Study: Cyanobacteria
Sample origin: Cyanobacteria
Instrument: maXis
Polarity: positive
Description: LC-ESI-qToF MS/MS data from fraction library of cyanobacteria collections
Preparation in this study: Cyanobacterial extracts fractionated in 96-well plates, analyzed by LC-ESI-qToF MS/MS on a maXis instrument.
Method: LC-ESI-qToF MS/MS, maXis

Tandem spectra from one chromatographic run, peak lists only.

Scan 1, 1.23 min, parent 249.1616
<mz>113.0368 124.1186 151.9713 162.9728 168.9908 170.9882 180.9879 181.9879 224.9639 249.1578</mz>
<intensity>5 5 6 16 10 7 8 5 6 100</intensity>

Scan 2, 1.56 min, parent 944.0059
<mz>455.3196 496.8215 589.7651 735.6671 785.2113 813.0753 849.6076 853.9405 871.2884 941.3187</mz>
<intensity>77 63 100 79 68 65 70 67 98 72</intensity>

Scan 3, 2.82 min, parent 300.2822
<mz>140.1396 162.9745 180.9831 220.9498 223.0967 236.9921 240.9897 263.7235 298.3090 300.2785</mz>
<intensity>10 6 9 6 5 5 5 6 7 100</intensity>

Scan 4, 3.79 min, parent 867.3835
<mz>293.3118 437.1872 453.1654 454.1703 456.1838 534.7816 606.2288 641.4020 775.2335 802.9552</mz>
<intensity>8 9 100 17 12 8 8 8 7 7</intensity>

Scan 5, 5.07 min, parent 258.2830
<mz>55.9636 127.1479 176.0085 178.9190 197.1318 200.9267 214.9265 228.9124 237.9547 243.1680</mz>
<intensity>85 78 81 85 83 100 96 94 89 91</intensity>

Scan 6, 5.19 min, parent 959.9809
<mz>129.9958 301.1721 460.1862 574.8110 880.2813 893.6346 907.3821 908.2036 925.0743 937.8596</mz>
<intensity>71 63 64 69 64 69 75 100 86 68</intensity>

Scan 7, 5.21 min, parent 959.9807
<mz>135.0056 226.9507 358.0202 579.8845 781.6571 857.9168 882.6860 888.6501 926.3517 959.9670</mz>
<intensity>11 11 10 11 11 10 10 11 12 100</intensity>

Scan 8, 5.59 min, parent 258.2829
<mz>103.0545 107.0874 111.1116 125.1321 187.0478 199.9871 214.1025 239.1818 240.2665 258.2790</mz>
<intensity>4 4 6 5 5 6 7 5 5 100</intensity>

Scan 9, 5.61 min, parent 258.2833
<mz>123.1255 133.0864 193.9403 196.1443 233.9811 237.1853 240.1522 256.2627 256.3009 258.2793</mz>
<intensity>8 7 6 6 7 8 6 8 7 100</intensity>

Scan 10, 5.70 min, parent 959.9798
<mz>226.9493 347.0094 528.8522 665.8281 853.2084 855.2209 884.7161 909.0923 957.0091 958.0358</mz>
<intensity>100 60 56 74 73 58 62 65 58 62</intensity>

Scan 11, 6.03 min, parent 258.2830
<mz>117.0695 138.1245 158.9713 180.0020 183.0937 189.1836 197.0150 256.2622 256.3003 258.2792</mz>
<intensity>8 9 10 9 8 8 10 9 43 100</intensity>

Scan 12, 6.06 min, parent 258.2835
<mz>172.8859 219.1021 251.1056 256.2705 256.2977</mz>
<intensity>15 14 13 10 100</intensity>

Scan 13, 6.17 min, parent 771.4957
<mz>199.0988 226.9521 361.8153 452.8733 523.7849 530.8133 633.7946 703.9755 740.7292 771.4886</mz>
<intensity>4 7 4 4 4 3 4 4 4 100</intensity>

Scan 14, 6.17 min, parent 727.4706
<mz>271.1533 345.8318 388.0576 399.2593 419.1777 644.7751 658.3779 663.7711 673.6107 684.9958</mz>
<intensity>88 84 98 100 86 82 96 82 78 80</intensity>

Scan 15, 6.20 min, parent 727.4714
<mz>243.1253 304.9698 315.1812 327.9315 462.0888 500.1949 500.7870 612.0253 649.7257 725.4427</mz>
<intensity>94 73 77 85 74 76 82 90 74 100</intensity>

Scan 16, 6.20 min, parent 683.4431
<mz>61.8927 136.0763 142.0748 403.0061 403.2134 409.1499 513.8893 528.7246 547.8579 597.3267</mz>
<intensity>80 98 84 88 82 86 100 92 88 80</intensity>

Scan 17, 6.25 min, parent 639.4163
<mz>189.9591 200.1054 243.1191 301.2210 303.1479 315.1812 331.1902 362.1865 458.7112 594.1530</mz>
<intensity>100 73 98 80 78 80 78 71 71 73</intensity>

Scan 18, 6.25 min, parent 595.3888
<mz>187.0682 226.9511 265.9614 301.1415 385.9240 424.9056 509.2765 531.8042 538.1426 595.3820</mz>
<intensity>7 7 9 8 7 9 7 8 10 100</intensity>

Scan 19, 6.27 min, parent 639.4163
<mz>177.1165 178.9328 215.0849 288.9222 375.2004 387.1836 434.9613 636.4545 637.4488 639.4076</mz>
<intensity>2 2 3 2 3 3 3 3 3 100</intensity>

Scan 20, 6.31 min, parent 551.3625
<mz>199.0903 270.9829 287.1451 320.9059 389.8984 415.9812 417.4966 466.2427 517.3100 532.3963</mz>
<intensity>73 88 100 75 71 78 75 71 78 73</intensity>

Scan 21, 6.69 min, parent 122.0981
<mz>55.9162 103.9536 106.0602 106.9454 107.0704 114.0959 120.0782 122.0964</mz>
<intensity>7 4 4 4 11 5 7 100</intensity>

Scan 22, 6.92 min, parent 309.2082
<mz>149.0276 208.9105 215.0764 219.0906 221.1517 249.1827 260.9386 279.0489 289.2569 301.8904</mz>
<intensity>87 77 92 79 77 83 79 85 100 92</intensity>

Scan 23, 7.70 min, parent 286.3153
<mz>137.9819 153.0926 192.8749 201.0919 220.9348 238.9173 243.2311 284.1898 284.2887 284.3222</mz>
<intensity>46 44 42 42 51 49 44 46 100 47</intensity>

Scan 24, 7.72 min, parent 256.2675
<mz>178.1723 200.1025 200.2011 213.9192 228.9070 232.0067 254.1613 254.2544 256.2637</mz>
<intensity>6 4 5 4 4 6 5 5 100</intensity>

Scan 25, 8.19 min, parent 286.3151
<mz>102.0992 116.1068 141.9656 158.9665 159.1397 185.1216 240.2326 267.2774 284.1985 284.2941</mz>
<intensity>74 61 51 48 45 58 53 45 52 100</intensity>

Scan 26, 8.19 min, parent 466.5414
<mz>215.1639 264.9335 269.8833 307.9555 321.1697 362.9291 397.1506 430.7549 463.2822 464.2431</mz>
<intensity>64 62 77 62 68 61 68 64 100 68</intensity>

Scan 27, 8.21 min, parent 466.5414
<mz>215.2542 242.2859 262.9417 263.9365 270.3214 402.1193 419.8092 463.2014 464.2854 466.5354</mz>
<intensity>9 13 8 9 7 10 8 7 9 100</intensity>

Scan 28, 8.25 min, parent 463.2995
<mz>226.9569 242.2818 311.2011 327.9474 329.9090 355.2245 359.3284 403.2534 418.1471 463.2994</mz>
<intensity>25 30 26 45 26 28 28 30 26 100</intensity>

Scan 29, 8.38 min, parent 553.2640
<mz>128.9564 226.9539 298.9142 318.1626 352.8869 418.8805 419.1851 511.3067 546.5117 551.3500</mz>
<intensity>24 26 27 23 23 27 37 23 34 100</intensity>

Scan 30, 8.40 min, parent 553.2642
<mz>159.1068 226.9508 278.8921 280.8897 295.1004 418.8838 420.1814 420.8860 539.4813 551.3539</mz>
<intensity>24 26 23 23 23 29 25 24 26 100</intensity>

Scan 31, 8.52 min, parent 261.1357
<mz>167.0740 187.0570 199.0031 219.0990 231.1191 243.1374 245.2428 259.0757 259.2050 259.2792</mz>
<intensity>28 24 23 31 26 41 28 41 26 100</intensity>

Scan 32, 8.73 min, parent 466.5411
<mz>242.2873 265.9615 288.9117 401.1427 424.1718 450.8092 463.2715 463.7847 464.7796 466.5362</mz>
<intensity>6 5 3 4 3 4 5 3 4 100</intensity>

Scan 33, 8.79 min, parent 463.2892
<mz>107.9625 177.1115 270.3251 293.0739 327.9330 382.1491 441.3731 443.2063 446.4046 463.2833</mz>
<intensity>28 39 30 33 37 40 50 32 36 100</intensity>

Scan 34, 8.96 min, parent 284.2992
<mz>102.0993 107.0875 142.1199 172.1777 186.1820 221.2788 242.0809 260.0843 262.0747</mz>
<intensity>80 90 100 71 71 84 69 88 75</intensity>

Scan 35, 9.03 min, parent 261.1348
<mz>134.1011 155.9501 175.9639 254.1109 259.0802 259.1179 259.2158 259.2866</mz>
<intensity>22 27 24 26 76 20 20 100</intensity>

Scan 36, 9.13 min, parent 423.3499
<mz>121.1002 149.0251 288.9230 339.1145 356.9074 381.2936 408.4661 421.1646 421.2370 423.3441</mz>
<intensity>7 6 9 8 7 6 8 6 8 100</intensity>

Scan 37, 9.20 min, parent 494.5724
<mz>185.8946 226.9480 271.3240 288.9155 294.9345 357.1444 359.1857 435.8091 449.2008 492.5530</mz>
<intensity>58 100 56 62 81 53 56 59 60 90</intensity>

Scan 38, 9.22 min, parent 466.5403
<mz>97.1004 180.9832 221.1366 243.2961 265.9715 331.2047 460.8106 462.4098 463.3220 464.7750</mz>
<intensity>54 60 71 65 55 55 61 58 100 58</intensity>

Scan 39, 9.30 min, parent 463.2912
<mz>181.0046 184.1130 311.9286 327.9243 389.1993 404.2215 415.3159 452.2807 461.1738 463.2870</mz>
<intensity>40 35 48 35 40 36 35 37 42 100</intensity>

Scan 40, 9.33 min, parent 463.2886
<mz>145.0913 200.9480 214.2628 281.0536 296.2027 390.2207 393.2203 434.4097 461.3618 463.2924</mz>
<intensity>35 30 47 31 34 35 40 40 32 100</intensity>

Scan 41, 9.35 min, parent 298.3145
<mz>98.1051 154.1657 158.9615 184.8835 215.8855 238.2533 256.2646 257.2680 275.0836 298.3119</mz>
<intensity>8 8 7 9 7 12 100 32 8 10</intensity>

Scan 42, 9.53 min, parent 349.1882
<mz>218.8875 237.8357 291.2609 347.1367 347.2603 347.3058 349.1845</mz>
<intensity>9 7 8 5 5 11 100</intensity>

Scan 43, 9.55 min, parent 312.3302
<mz>256.8658 270.2730 272.1608 274.8662 294.1278 310.3106</mz>
<intensity>62 66 66 62 72 100</intensity>

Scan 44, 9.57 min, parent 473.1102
<mz>116.0536 172.1144 283.2603 285.9058 286.0314 339.2064 441.2688 471.1037 471.2928 473.1057</mz>
<intensity>14 25 7 8 10 8 9 100 15 55</intensity>

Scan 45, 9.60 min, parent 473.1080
<mz>116.0559 172.1154 191.1048 217.9610 288.0313 378.1411 457.3147 471.1045 471.2967 473.1016</mz>
<intensity>8 36 8 8 9 9 10 100 9 64</intensity>

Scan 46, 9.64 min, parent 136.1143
<mz>105.0584 107.0720 115.9631 116.9535 121.0899 121.9672 123.0816 134.0724 136.1125</mz>
<intensity>5 5 8 5 22 6 7 6 100</intensity>

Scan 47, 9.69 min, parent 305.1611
<mz>257.1145 303.0939 303.1795 305.1577</mz>
<intensity>8 20 10 100</intensity>

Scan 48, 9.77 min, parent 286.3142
<mz>220.9474 284.2955 284.3338 286.3118</mz>
<intensity>6 5 12 100</intensity>

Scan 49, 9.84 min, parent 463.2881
<mz>184.8921 282.0863 329.2427 378.2654 412.8467 460.3061 461.3007 461.3589 461.7869 463.2869</mz>
<intensity>64 73 66 66 71 70 64 74 70 100</intensity>

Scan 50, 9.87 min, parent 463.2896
<mz>137.9798 194.0350 300.0999 324.1624 329.2415 391.1615 393.0451 393.2167 440.7882 463.2890</mz>
<intensity>30 25 28 28 40 26 25 37 26 100</intensity>

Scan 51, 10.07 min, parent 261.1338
<mz>134.9715 156.9186 200.9796 220.0996 259.0789 259.1102 259.1654 259.2253 259.2781 261.1315</mz>
<intensity>6 7 7 6 7 12 6 7 6 100</intensity>

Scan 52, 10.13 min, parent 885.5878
<mz>226.9485 302.1412 362.9182 410.4758 413.2678 494.5687 495.3005 495.5649 496.3012 815.5104</mz>
<intensity>16 9 11 12 41 10 100 13 21 13</intensity>

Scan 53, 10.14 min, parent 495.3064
<mz>158.9630 226.9518 362.9265 363.1992 492.2666 492.3018 492.5470 493.2202 493.5523 495.2997</mz>
<intensity>1 10 3 1 1 1 1 2 2 100</intensity>

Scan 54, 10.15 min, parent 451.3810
<mz>184.8878 188.1043 256.2602 270.3163 349.1743 366.1216 378.0253 413.2654 449.1991 451.3751</mz>
<intensity>6 8 11 8 7 7 6 21 9 100</intensity>

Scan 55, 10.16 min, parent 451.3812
<mz>232.1285 314.9841 365.1094 382.3247 382.8385 385.2292 413.2640 422.3015 449.2901 451.3760</mz>
<intensity>8 7 7 7 8 6 20 7 8 100</intensity>

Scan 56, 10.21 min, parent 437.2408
<mz>184.8842 185.8913 193.0744 270.3223 291.2171 391.1737 406.2176 434.2813 435.2374 437.2351</mz>
<intensity>7 7 7 6 8 7 9 8 8 100</intensity>

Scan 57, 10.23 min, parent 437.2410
<mz>142.9731 165.0152 267.1653 300.9798 324.0836 390.1782 434.3040 434.4935 435.2124 437.2365</mz>
<intensity>6 7 6 9 8 7 7 8 7 100</intensity>

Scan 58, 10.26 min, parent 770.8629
<mz>129.9850 158.0849 158.9635 226.9514 362.9232 430.1654 430.9162 498.9069 566.8934 634.8808</mz>
<intensity>13 11 20 100 24 12 22 31 21 24</intensity>

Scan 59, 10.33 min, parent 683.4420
<mz>226.9516 273.9563 291.2337 294.9372 311.1141 331.1870 498.8982 514.1472 681.4504 683.4335</mz>
<intensity>26 10 10 10 10 11 10 10 12 100</intensity>

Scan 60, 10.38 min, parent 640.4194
<mz>177.1197 197.9776 218.1023 255.2304 283.2626 284.2629 302.2137 625.5363 638.3911 640.4175</mz>
<intensity>32 25 30 25 43 25 30 26 40 100</intensity>

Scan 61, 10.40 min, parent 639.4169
<mz>158.9681 217.1159 228.9588 265.9616 284.2664 371.1654 546.7883 569.3139 570.3149 605.4080</mz>
<intensity>51 54 56 51 100 63 63 73 71 54</intensity>

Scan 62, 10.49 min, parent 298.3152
<mz>149.0813 155.0470 168.9371 177.2257 184.8871 186.8864 251.1474 257.2521 259.0779 296.2925</mz>
<intensity>30 29 30 35 100 28 26 27 38 26</intensity>

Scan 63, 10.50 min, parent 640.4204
<mz>150.1402 226.9494 227.1586 298.9706 437.1986 548.7774 569.3148 637.3951 637.4691 638.3806</mz>
<intensity>35 38 32 35 35 33 100 44 44 39</intensity>

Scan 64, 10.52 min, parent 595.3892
<mz>129.9853 158.9670 184.8876 217.1072 226.9482 253.8861 306.9035 320.8632 388.8393 552.4714</mz>
<intensity>36 30 47 38 100 32 32 52 32 33</intensity>

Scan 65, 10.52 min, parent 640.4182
<mz>158.9659 177.1118 227.1767 283.2574 311.3006 336.9236 569.3057 570.3187 638.6204 640.4131</mz>
<intensity>34 22 29 20 31 20 30 24 21 100</intensity>

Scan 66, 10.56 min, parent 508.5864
<mz>141.0521 284.3333 371.1705 406.0048 439.1457 441.2962 475.2862 505.1977 505.5398 506.5568</mz>
<intensity>47 41 45 41 53 100 39 40 63 43</intensity>

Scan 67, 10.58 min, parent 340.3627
<mz>121.0063 135.0039 135.1149 185.1031 270.3130 292.8802 297.0946 301.2114 304.2272 321.2811</mz>
<intensity>85 73 100 87 92 69 77 67 69 89</intensity>

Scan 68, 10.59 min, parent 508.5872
<mz>155.0717 244.1293 305.1582 403.4706 440.1956 441.2994 442.2978 443.3034 452.5146 508.5824</mz>
<intensity>7 7 8 7 8 21 10 12 7 100</intensity>

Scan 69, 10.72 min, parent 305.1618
<mz>212.2346 238.9176 242.8837 261.7689 303.1023 303.1405 305.1573</mz>
<intensity>3 3 3 3 10 8 100</intensity>

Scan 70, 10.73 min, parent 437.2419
<mz>184.8880 214.2544 301.3389 320.8587 363.8895 367.2265 371.2150 434.2827 435.2181 435.3359</mz>
<intensity>84 56 51 84 59 56 53 52 59 100</intensity>

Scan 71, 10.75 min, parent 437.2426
<mz>157.1927 182.0801 184.8863 202.9052 214.2560 243.2932 253.1315 253.8825 301.1764 390.9724</mz>
<intensity>40 47 100 40 46 46 50 40 40 51</intensity>

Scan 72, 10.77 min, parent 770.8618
<mz>158.9615 197.9730 226.9517 362.9273 430.9146 431.9218 498.9011 566.8956 634.8638 702.8698</mz>
<intensity>20 18 100 43 51 19 69 43 19 28</intensity>

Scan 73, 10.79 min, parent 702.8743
<mz>158.9650 226.9507 294.9463 362.9264 363.9314 430.9124 477.3232 664.9932 699.3208 700.4229</mz>
<intensity>49 66 18 29 14 100 11 12 12 13</intensity>

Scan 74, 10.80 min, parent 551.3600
<mz>210.1206 298.3486 302.8437 362.9298 481.2604 482.2607 492.5587 548.3714 548.5777 551.3547</mz>
<intensity>8 8 8 8 15 18 8 8 9 100</intensity>

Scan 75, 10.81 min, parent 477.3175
<mz>177.1143 219.0967 243.9426 257.0764 345.1782 393.2110 442.2687 459.2658 474.4665 475.2881</mz>
<intensity>81 76 79 73 71 79 100 73 76 95</intensity>

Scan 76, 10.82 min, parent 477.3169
<mz>172.1283 311.1213 340.9315 361.0745 393.2072 410.2101 441.2984 442.2688 449.1972 475.3133</mz>
<intensity>52 44 52 46 54 56 100 48 58 76</intensity>

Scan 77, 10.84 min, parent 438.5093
<mz>185.8907 188.1008 210.1120 242.2856 265.9554 315.1600 325.1523 371.1605 406.2039 436.1338</mz>
<intensity>70 53 49 52 42 46 41 100 57 44</intensity>

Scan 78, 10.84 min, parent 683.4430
<mz>147.0664 226.9521 243.9426 294.9237 347.7857 362.9337 412.9071 493.2501 613.3465 681.3685</mz>
<intensity>72 89 80 78 71 95 68 76 71 100</intensity>

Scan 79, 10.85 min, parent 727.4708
<mz>135.0015 158.9611 228.9617 249.9219 252.8772 320.8652 592.8149 685.4366 686.4382 727.4614</mz>
<intensity>6 9 7 6 8 8 6 20 9 100</intensity>

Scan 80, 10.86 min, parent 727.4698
<mz>238.9083 252.8720 309.1653 320.8651 407.1119 442.8795 457.8329 592.8088 685.4247 725.5024</mz>
<intensity>52 84 55 83 64 55 54 93 100 69</intensity>

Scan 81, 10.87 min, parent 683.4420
<mz>158.9628 200.9595 209.1494 226.9539 297.2794 405.0025 607.9462 613.3378 680.4528 683.4338</mz>
<intensity>16 8 8 16 9 9 9 8 10 100</intensity>

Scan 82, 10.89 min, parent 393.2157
<mz>158.9655 167.0360 186.8886 281.1805 328.2163 335.2153 362.2055 390.2542 391.1590 391.2122</mz>
<intensity>57 36 36 36 34 39 38 55 49 100</intensity>

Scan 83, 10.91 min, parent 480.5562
<mz>156.1440 158.9667 228.2694 265.0698 313.0863 441.2981 442.3033 448.2800 477.3110 480.5497</mz>
<intensity>7 11 6 8 6 88 20 6 12 100</intensity>

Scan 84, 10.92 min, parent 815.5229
<mz>158.9641 189.0880 200.0971 200.9470 226.9528 388.8581 446.2869 474.9430 601.4180 815.5112</mz>
<intensity>18 7 8 8 30 8 8 15 8 100</intensity>

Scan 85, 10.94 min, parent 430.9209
<mz>158.9632 160.9704 226.9515 311.1458 388.2621 415.2541 429.1793 429.2328 429.2845 429.3203</mz>
<intensity>28 7 100 7 7 8 9 10 10 40</intensity>

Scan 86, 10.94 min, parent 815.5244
<mz>200.9482 226.9503 261.1865 320.8600 375.3830 375.9385 430.9167 456.3299 456.8313 813.4811</mz>
<intensity>83 100 61 87 62 61 76 60 72 71</intensity>

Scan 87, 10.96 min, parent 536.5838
<mz>158.9645 226.9528 228.9525 265.9606 284.2937 453.7787 471.7940 520.5842 534.5504 536.5763</mz>
<intensity>6 9 6 9 10 7 10 7 9 100</intensity>

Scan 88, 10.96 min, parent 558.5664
<mz>125.1056 130.1607 158.9617 174.0579 199.1693 226.9508 269.2531 380.9753 555.5574 558.5581</mz>
<intensity>7 8 8 7 7 10 9 8 8 100</intensity>

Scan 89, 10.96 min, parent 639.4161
<mz>184.1079 226.9520 300.9866 430.9107 439.8820 472.1931 596.4893 606.9116 636.4304 639.4074</mz>
<intensity>8 15 12 9 7 7 7 8 9 100</intensity>

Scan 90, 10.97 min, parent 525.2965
<mz>108.0825 184.8894 185.8870 320.8643 389.8540 455.3109 456.3174 522.5981 523.2848 523.5954</mz>
<intensity>20 32 23 23 24 74 23 100 25 66</intensity>

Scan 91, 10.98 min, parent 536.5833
<mz>122.0944 226.9521 265.9613 284.2934 284.3185 456.3249 471.7963 497.2834 534.5628 536.5757</mz>
<intensity>5 5 10 14 6 6 4 5 5 100</intensity>

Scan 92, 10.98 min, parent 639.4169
<mz>129.9874 155.1088 165.1635 226.9522 265.9608 283.2616 569.3129 635.6407 637.3888 637.5539</mz>
<intensity>53 54 53 73 72 82 93 58 100 54</intensity>

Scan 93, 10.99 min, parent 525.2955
<mz>184.8888 320.8672 388.8521 390.8546 455.3145 456.3155 522.5945 523.2939 523.3349 523.5945</mz>
<intensity>23 18 15 19 58 30 100 19 19 27</intensity>

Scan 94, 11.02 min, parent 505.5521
<mz>184.8863 256.2921 261.0805 267.3105 270.9770 433.2450 438.2480 441.2992 442.2982 503.2802</mz>
<intensity>83 49 38 36 40 40 56 100 48 77</intensity>

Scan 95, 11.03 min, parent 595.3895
<mz>226.9521 311.1211 362.9247 456.3142 525.2988 592.3467 592.4909 592.8640 593.3655 595.3811</mz>
<intensity>16 9 9 11 13 12 9 9 13 100</intensity>

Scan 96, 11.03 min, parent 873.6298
<mz>158.9650 226.9539 265.9580 430.9169 438.5011 439.5045 441.2967 442.3051 455.3129 498.8986</mz>
<intensity>13 38 11 13 100 41 58 31 83 13</intensity>

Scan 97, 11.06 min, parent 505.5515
<mz>210.1232 226.9557 284.2996 320.8697 421.2173 437.2338 441.2997 503.2818 503.5096 505.5474</mz>
<intensity>32 36 33 42 50 100 39 55 39 95</intensity>

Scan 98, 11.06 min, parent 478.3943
<mz>129.9939 149.0227 210.1117 274.9385 311.1981 441.2979 475.8020 476.3083 476.3578 476.7879</mz>
<intensity>24 39 23 26 23 100 26 26 23 26</intensity>

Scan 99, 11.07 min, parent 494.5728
<mz>156.9855 226.9512 241.8918 242.2820 263.2033 283.1829 455.3128 455.4009 456.3146 492.3118</mz>
<intensity>9 58 8 8 9 8 100 8 42 11</intensity>

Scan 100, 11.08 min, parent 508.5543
<mz>94.0671 226.9503 256.2626 281.2672 285.3023 320.1505 441.2990 470.7833 506.5505 508.5497</mz>
<intensity>7 14 15 8 9 8 17 8 13 100</intensity>
